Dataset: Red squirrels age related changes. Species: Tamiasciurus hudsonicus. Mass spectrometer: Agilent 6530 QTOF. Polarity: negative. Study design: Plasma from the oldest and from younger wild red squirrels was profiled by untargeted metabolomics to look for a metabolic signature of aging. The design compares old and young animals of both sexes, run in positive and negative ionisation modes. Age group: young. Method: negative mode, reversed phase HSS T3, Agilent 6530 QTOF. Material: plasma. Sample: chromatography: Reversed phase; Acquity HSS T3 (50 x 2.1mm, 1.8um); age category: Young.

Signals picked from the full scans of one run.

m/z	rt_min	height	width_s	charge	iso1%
342.734	0.62	2.4e3	5	-	-
286.772	0.62	2.3e3	6	-	-
274.793	0.62	1.7e3	5	-	-
154.881	0.64	9.9e3	8	-	-
324.763	0.64	9.3e3	4	-	-
330.754	0.64	6.6e3	4	-	-
501.799	0.64	6.5e3	2	-	-
561.755	0.64	5.9e3	2	-	-
503.795	0.64	5.7e3	3	-	-
129.020	0.64	5.3e3	8	-	-
559.758	0.64	5.0e3	3	-	-
292.070	0.64	4.7e3	3	-	-
212.062	0.64	4.0e3	3	-	-
619.711	0.64	3.9e3	2	-	-
563.752	0.64	3.6e3	3	-	-
443.840	0.64	3.6e3	3	-	-
131.080	0.64	3.4e3	6	-	-
407.984	0.64	1.9e3	4	-	-
226.816	0.64	1.9e3	5	-	-
332.750	0.64	1.7e3	4	-	-
294.069	0.64	1.5e3	5	-	-
168.858	0.64	1.4e3	5	-	-
224.820	0.64	1.4e3	7	-	-
376.897	0.64	1.3e3	3	-	-
232.048	0.65	7.3e3	3	-	-
165.040	0.65	7.1e3	4	-	-
290.007	0.65	5.5e3	3	-	-
349.962	0.65	4.2e3	3	-	-
327.923	0.65	3.2e3	3	-	-
445.837	0.65	2.6e3	3	-	-
234.045	0.65	2.6e3	4	-	-
325.926	0.65	2.4e3	3	-	-
350.026	0.65	2.0e3	5	-	-
148.061	0.66	5.4e3	4	-	-
281.956	0.66	4.7e3	4	-	-
283.953	0.66	4.5e3	3	-	-
303.939	0.66	3.7e3	2	-	-
245.980	0.66	3.5e3	3	-	-
308.927	0.66	3.3e3	2	-	-
245.044	0.66	3.2e3	5	-	-
457.829	0.66	2.9e3	2	-	-
516.952	0.66	2.5e3	2	-	-
126.905	0.66	2.5e3	4	-	-
247.980	0.66	2.0e3	4	-	-
110.899	0.66	1.4e3	5	-	-
187.027	0.66	8.4e3	3	-	-
88.041	0.66	4.5e3	3	-	-
189.086	0.66	3.5e3	4	-	-
245.046	0.66	3.4e3	5	-	-
339.915	0.66	3.3e3	3	-	-
162.075	0.66	2.5e3	5	-	-
293.062	0.66	2.4e3	5	-	-
75.010	0.66	1.9e3	4	-	-
355.076	0.66	1.9e3	3	-	-
186.029	0.66	1.7e3	4	-	-
160.842	0.67	9.7e3	16	-	-
162.839	0.67	7.9e3	16	-	-
296.087	0.67	5.5e3	3	-	-
99.009	0.67	3.8e3	4	-	-
354.047	0.67	3.8e3	3	-	-
214.067	0.67	3.2e3	3	-	-
447.064	0.67	3.0e3	3	-	-
552.957	0.67	2.8e3	3	-	-
164.836	0.67	2.7e3	16	-	-
117.022	0.67	2.7e3	3	-	-
477.144	0.67	2.2e3	3	-	-
469.045	0.67	1.7e3	4	-	-
187.104	0.67	1.6e3	3	-	-
497.005	0.67	1.6e3	4	-	-
521.873	0.67	1.5e3	3	-	-
285.083	0.68	9.9e3	4	-	-
173.092	0.68	9.3e3	3	-	-
190.973	0.68	8.9e3	3	-	-
209.066	0.68	8.2e3	2	-	-
132.031	0.68	7.0e3	3	-	-
345.998	0.68	6.4e3	3	-	-
401.958	0.68	5.9e3	3	-	-
177.041	0.68	5.1e3	4	-	-
495.000	0.68	4.9e3	3	-	-
425.081	0.68	4.7e3	3	-	-
493.003	0.68	4.3e3	3	-	-
269.059	0.68	4.2e3	4	-	-
160.062	0.68	4.0e3	4	-	-
539.138	0.68	3.6e3	3	-	-
283.067	0.68	3.3e3	4	-	-
155.011	0.68	3.2e3	6	-	-
461.914	0.68	3.2e3	4	-	-
347.079	0.68	2.9e3	3	-	-
308.098	0.68	2.9e3	4	-	-
212.954	0.68	2.7e3	3	-	-
178.058	0.68	2.6e3	3	-	-
420.128	0.68	2.4e3	4	-	-
519.872	0.68	2.3e3	3	-	-
164.975	0.68	2.2e3	3	-	-
203.100	0.68	2.2e3	4	-	-
231.047	0.68	2.2e3	4	-	-
353.152	0.68	2.1e3	3	-	-
550.962	0.68	2.0e3	4	-	-
358.118	0.68	2.0e3	3	-	-
71.015	0.68	1.9e3	6	-	-
